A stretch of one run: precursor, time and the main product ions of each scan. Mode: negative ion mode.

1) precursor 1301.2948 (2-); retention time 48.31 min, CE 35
{1282.755, 5}
{1255.727, 15}
{1223.997, 4}
{1211.851, 22}
{1031.564, 7}
{1008.660, 7}
{853.301, 4}
{825.464, 5}
{649.880, 9}
{606.222, 94}
{605.186, 100}
{564.369, 11}
{563.285, 12}

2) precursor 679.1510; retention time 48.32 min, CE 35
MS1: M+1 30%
{635.366, 100}
{634.266, 5}

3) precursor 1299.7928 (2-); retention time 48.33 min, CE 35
{1254.867, 3}
{649.027, 14}
{605.099, 100}

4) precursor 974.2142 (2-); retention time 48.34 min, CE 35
{1300.967, 68}
{1300.106, 23}
{1256.930, 20}
{957.404, 13}
{945.565, 25}
{931.664, 16}
{930.871, 64}
{914.975, 15}
{911.391, 18}
{865.480, 15}
{659.567, 16}
{606.553, 39}
{605.306, 100}
{567.341, 15}

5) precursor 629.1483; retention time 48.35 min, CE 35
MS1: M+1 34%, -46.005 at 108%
{611.317, 14}
{610.417, 12}
{609.141, 5}
{585.452, 4}
{419.207, 28}
{418.217, 100}
{417.189, 61}
{400.124, 11}
{399.246, 6}

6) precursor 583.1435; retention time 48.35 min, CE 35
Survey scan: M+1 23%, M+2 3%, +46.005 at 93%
{415.186, 100}
{274.962, 4}
{167.059, 43}

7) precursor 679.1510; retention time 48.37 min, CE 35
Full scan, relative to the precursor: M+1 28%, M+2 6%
{635.232, 100}

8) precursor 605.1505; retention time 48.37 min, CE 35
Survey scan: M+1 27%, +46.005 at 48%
{564.333, 29}
{563.242, 89}
{546.293, 20}
{545.237, 56}
{474.325, 9}
{473.160, 26}
{443.272, 5}
{311.120, 5}
{270.175, 16}
{269.098, 100}

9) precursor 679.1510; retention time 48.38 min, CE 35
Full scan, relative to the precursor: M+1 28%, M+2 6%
{636.420, 100}
{635.677, 34}
{470.209, 5}

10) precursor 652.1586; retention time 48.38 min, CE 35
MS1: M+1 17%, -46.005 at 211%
{634.438, 19}
{633.339, 35}
{609.102, 27}
{608.383, 63}
{607.327, 23}
{606.173, 20}
{591.669, 11}
{589.504, 15}
{573.292, 24}
{563.490, 28}
{561.414, 12}
{531.499, 38}
{506.340, 35}
{505.346, 100}

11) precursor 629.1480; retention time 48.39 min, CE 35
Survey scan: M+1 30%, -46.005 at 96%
{611.283, 14}
{610.226, 9}
{599.389, 3}
{585.134, 7}
{525.348, 3}
{419.275, 35}
{418.202, 100}
{417.253, 66}
{401.309, 7}
{400.274, 11}
{399.163, 9}
{255.076, 5}

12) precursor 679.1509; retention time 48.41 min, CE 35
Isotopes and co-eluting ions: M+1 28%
{636.284, 100}
{635.267, 27}

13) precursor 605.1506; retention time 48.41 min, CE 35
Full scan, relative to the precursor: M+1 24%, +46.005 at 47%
{564.280, 29}
{563.283, 87}
{546.332, 21}
{545.259, 56}
{474.223, 9}
{473.191, 33}
{443.141, 6}
{311.075, 5}
{270.187, 17}
{269.111, 100}

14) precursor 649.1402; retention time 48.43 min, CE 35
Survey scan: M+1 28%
{605.257, 100}

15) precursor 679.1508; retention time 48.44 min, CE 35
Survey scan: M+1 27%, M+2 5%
{636.251, 100}

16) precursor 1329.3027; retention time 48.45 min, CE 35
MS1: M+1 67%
{1298.710, 100}

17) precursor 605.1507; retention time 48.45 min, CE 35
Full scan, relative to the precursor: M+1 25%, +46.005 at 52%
{564.329, 32}
{563.252, 75}
{546.361, 22}
{545.220, 53}
{474.257, 9}
{473.239, 27}
{443.234, 5}
{311.106, 4}
{270.190, 20}
{269.092, 100}

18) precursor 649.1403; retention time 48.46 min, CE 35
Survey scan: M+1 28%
{605.247, 100}

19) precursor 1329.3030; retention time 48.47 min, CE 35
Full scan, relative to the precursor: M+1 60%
{1311.039, 90}
{1299.660, 100}
{1167.474, 81}

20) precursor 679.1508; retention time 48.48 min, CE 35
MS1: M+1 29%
{663.417, 3}
{661.244, 13}
{659.224, 6}
{645.661, 4}
{637.314, 100}
{636.526, 48}
{635.479, 14}
{431.275, 5}
{405.264, 4}
{359.214, 87}

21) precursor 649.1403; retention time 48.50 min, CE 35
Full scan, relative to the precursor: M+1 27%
{605.324, 100}

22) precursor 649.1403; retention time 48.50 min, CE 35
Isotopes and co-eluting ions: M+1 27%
{641.429, 9}
{613.630, 6}
{606.377, 100}
{605.393, 11}
{590.352, 22}
{560.464, 9}
{545.587, 5}
{544.097, 6}
{524.245, 7}
{505.454, 13}
{503.981, 7}
{473.237, 9}
{412.417, 7}
{316.316, 8}

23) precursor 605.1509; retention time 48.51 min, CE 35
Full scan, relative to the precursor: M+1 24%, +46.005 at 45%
{563.236, 83}
{545.272, 55}
{473.292, 34}
{443.221, 6}
{311.190, 5}
{269.167, 100}

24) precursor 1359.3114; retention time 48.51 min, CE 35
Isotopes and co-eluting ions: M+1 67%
{1197.511, 69}
{1196.309, 100}
{1123.469, 49}
{1089.322, 87}

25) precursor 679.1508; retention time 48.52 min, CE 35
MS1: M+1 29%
{663.589, 4}
{662.957, 5}
{662.356, 4}
{661.338, 13}
{649.388, 4}
{637.370, 48}
{636.295, 12}
{595.508, 3}
{549.458, 3}
{359.160, 100}
{344.054, 8}
{327.129, 11}
{269.065, 4}

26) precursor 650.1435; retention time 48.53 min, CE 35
{632.145, 30}
{631.263, 69}
{606.199, 100}
{590.183, 16}
{588.385, 14}
{551.511, 41}
{545.455, 23}
{513.115, 14}
{505.231, 31}
{454.260, 33}
{441.124, 24}
{411.130, 14}
{311.112, 21}
{291.221, 13}

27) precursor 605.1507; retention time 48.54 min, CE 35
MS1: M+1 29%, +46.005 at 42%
{563.249, 85}
{545.254, 51}
{473.214, 31}
{443.162, 7}
{311.191, 5}
{269.059, 100}

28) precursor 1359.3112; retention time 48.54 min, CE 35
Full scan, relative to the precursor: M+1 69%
{1195.398, 100}

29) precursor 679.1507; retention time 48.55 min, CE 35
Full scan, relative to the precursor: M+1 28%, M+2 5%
{662.844, 4}
{637.310, 54}
{636.239, 11}
{635.365, 4}
{621.987, 3}
{621.322, 4}
{547.131, 4}
{359.212, 100}
{344.166, 6}
{326.985, 3}
{315.249, 5}

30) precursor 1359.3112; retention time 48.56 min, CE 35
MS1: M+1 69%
{1315.296, 14}
{1238.686, 16}
{1218.735, 86}
{1197.512, 16}
{1196.886, 24}
{1196.137, 32}
{1153.686, 27}
{1108.649, 100}
{873.614, 51}
{821.186, 13}
{635.357, 43}

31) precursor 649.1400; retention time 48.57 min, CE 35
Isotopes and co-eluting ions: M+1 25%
{636.209, 16}
{632.374, 24}
{626.676, 100}
{617.464, 11}
{608.305, 39}
{606.449, 46}
{589.490, 13}
{518.398, 14}
{504.609, 41}
{474.503, 12}
{473.545, 11}
{448.413, 20}
{285.239, 10}
{240.964, 10}

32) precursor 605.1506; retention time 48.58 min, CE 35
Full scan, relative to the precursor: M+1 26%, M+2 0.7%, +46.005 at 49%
{563.233, 87}
{545.210, 52}
{473.308, 33}
{443.228, 6}
{311.125, 4}
{269.065, 100}

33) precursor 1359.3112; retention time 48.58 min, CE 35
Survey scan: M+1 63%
{1329.296, 15}
{1214.362, 32}
{1197.308, 100}
{1195.590, 29}
{1152.008, 39}
{1135.484, 38}
{696.361, 47}
{678.944, 52}

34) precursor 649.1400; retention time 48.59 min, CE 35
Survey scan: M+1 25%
{633.075, 98}
{628.921, 23}
{607.416, 100}
{606.278, 45}
{605.411, 19}
{588.864, 51}
{577.454, 28}
{505.394, 24}
{474.370, 34}
{455.258, 18}
{441.097, 27}
{413.233, 26}
{404.375, 18}
{373.911, 40}

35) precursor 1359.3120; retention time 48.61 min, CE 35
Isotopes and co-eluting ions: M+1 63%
{1339.498, 100}
{1239.304, 34}
{1196.856, 30}
{1153.356, 53}
{1111.563, 18}
{1022.644, 33}
{927.465, 15}
{726.139, 13}
{635.102, 29}
{503.154, 29}
{473.292, 27}

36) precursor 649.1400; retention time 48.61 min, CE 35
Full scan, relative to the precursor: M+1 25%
{633.571, 35}
{632.621, 53}
{615.378, 28}
{607.219, 14}
{606.260, 34}
{605.370, 58}
{577.579, 13}
{545.285, 16}
{535.439, 16}
{505.362, 100}
{504.435, 16}
{475.475, 19}
{319.244, 21}
{299.097, 28}

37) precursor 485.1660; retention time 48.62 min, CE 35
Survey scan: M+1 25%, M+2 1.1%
{467.326, 38}
{441.018, 8}
{425.294, 38}
{355.192, 8}
{337.196, 17}
{235.058, 49}
{214.973, 6}
{193.038, 100}
{191.080, 14}
{189.138, 6}
{175.003, 28}
{172.884, 16}
{163.190, 6}
{156.970, 11}

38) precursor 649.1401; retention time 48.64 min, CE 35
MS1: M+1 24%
{633.447, 59}
{632.519, 100}
{623.583, 15}
{620.453, 15}
{607.326, 19}
{606.473, 16}
{605.388, 34}
{601.568, 17}
{563.145, 22}
{549.378, 14}
{523.474, 23}
{505.455, 42}
{409.367, 19}
{240.943, 18}

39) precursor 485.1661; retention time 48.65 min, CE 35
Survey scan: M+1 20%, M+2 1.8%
{467.316, 48}
{455.489, 6}
{441.145, 6}
{425.196, 20}
{367.405, 6}
{355.100, 7}
{337.273, 46}
{235.130, 58}
{215.092, 12}
{193.076, 100}
{191.139, 14}
{175.053, 34}
{173.023, 27}
{156.923, 9}

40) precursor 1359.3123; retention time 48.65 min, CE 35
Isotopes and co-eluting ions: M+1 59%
{1343.261, 69}
{1342.434, 35}
{1313.306, 24}
{1280.005, 23}
{1238.161, 11}
{1164.139, 19}
{1154.268, 8}
{1153.450, 32}
{1048.295, 44}
{984.145, 24}
{914.584, 8}
{635.267, 100}
{576.345, 36}

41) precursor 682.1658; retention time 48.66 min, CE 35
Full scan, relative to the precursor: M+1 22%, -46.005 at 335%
{638.284, 100}
{637.281, 20}
{360.143, 5}
{359.217, 14}

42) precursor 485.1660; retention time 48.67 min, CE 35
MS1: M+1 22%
{467.196, 25}
{441.037, 7}
{425.198, 35}
{399.079, 7}
{365.220, 6}
{337.299, 25}
{323.340, 4}
{235.034, 50}
{215.094, 7}
{193.079, 100}
{191.153, 6}
{174.995, 32}
{173.074, 26}
{156.864, 6}

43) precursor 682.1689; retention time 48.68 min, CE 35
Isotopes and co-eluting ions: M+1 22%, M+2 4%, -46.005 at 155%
{638.294, 100}
{637.370, 9}
{636.331, 4}
{359.070, 6}

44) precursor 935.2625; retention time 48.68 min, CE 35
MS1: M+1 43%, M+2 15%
{917.145, 10}
{887.358, 14}
{793.189, 5}
{739.238, 100}
{545.254, 44}

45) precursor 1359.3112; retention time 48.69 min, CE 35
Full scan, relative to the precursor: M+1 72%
{1272.218, 56}
{1244.549, 72}
{1209.568, 65}
{1189.708, 56}
{1176.383, 14}
{943.588, 100}
{817.762, 42}
{679.661, 34}
{678.394, 52}
{636.401, 16}
{635.177, 45}

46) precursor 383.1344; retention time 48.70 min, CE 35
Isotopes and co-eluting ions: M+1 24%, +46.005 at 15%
{179.015, 100}
{163.962, 29}

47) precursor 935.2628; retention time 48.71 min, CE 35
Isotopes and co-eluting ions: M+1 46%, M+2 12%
{917.175, 9}
{887.272, 13}
{793.107, 5}
{739.243, 100}
{545.256, 46}

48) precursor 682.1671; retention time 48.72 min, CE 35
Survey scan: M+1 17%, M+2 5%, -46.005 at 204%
{638.268, 100}
{637.291, 15}
{636.025, 4}
{621.414, 4}

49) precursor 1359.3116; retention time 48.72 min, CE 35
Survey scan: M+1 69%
{1275.073, 27}
{1240.497, 6}
{1198.743, 8}
{1197.219, 14}
{679.612, 25}
{636.176, 11}
{635.291, 100}
{485.313, 3}

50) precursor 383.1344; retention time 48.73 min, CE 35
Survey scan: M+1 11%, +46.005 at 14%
{179.022, 100}
{163.976, 25}

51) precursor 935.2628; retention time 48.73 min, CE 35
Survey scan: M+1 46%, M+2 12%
{917.163, 8}
{888.287, 4}
{887.173, 10}
{793.201, 6}
{740.210, 26}
{739.206, 100}
{546.313, 8}
{545.244, 36}

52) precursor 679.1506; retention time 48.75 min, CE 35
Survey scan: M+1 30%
{635.266, 100}

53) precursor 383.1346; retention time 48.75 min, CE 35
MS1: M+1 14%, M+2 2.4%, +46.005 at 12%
{179.041, 100}
{163.984, 27}

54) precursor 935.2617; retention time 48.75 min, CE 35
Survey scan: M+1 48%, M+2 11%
{917.251, 9}
{887.240, 14}
{793.220, 5}
{739.246, 100}
{545.230, 38}

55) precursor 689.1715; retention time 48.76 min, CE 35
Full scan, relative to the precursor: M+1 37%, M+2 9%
{645.234, 12}
{563.334, 100}
{545.261, 88}
{526.604, 5}
{269.138, 7}

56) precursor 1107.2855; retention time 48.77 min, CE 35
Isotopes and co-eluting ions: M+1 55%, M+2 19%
{1088.188, 86}
{1075.421, 52}
{1063.502, 38}
{1047.430, 63}
{1002.283, 65}
{984.876, 44}
{955.203, 16}
{929.836, 24}
{901.481, 14}
{867.402, 29}
{787.208, 100}
{701.344, 21}
{657.448, 18}
{545.064, 39}

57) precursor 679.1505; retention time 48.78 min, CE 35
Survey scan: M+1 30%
{635.216, 100}

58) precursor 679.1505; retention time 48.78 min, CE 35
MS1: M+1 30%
{636.227, 100}
{635.292, 86}

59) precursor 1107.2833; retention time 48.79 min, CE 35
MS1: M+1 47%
{1090.838, 58}
{1006.208, 56}
{965.528, 100}
{944.714, 73}
{942.729, 100}
{931.297, 89}
{732.934, 58}
{529.458, 42}

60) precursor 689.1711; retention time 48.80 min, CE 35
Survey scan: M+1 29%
{645.260, 7}
{563.232, 100}
{545.253, 75}
{269.064, 5}

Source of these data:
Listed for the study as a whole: Petroselinum crispum, blank sample
Mass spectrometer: LTQ-FT (Thermo Fisher Scientific)
Run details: tissue: root; organism: Petroselinum crispum; treatment: cultivation shelf grown, 15N labeled; cultivar: Paramount
Dataset: LC-MS analysis of parsley
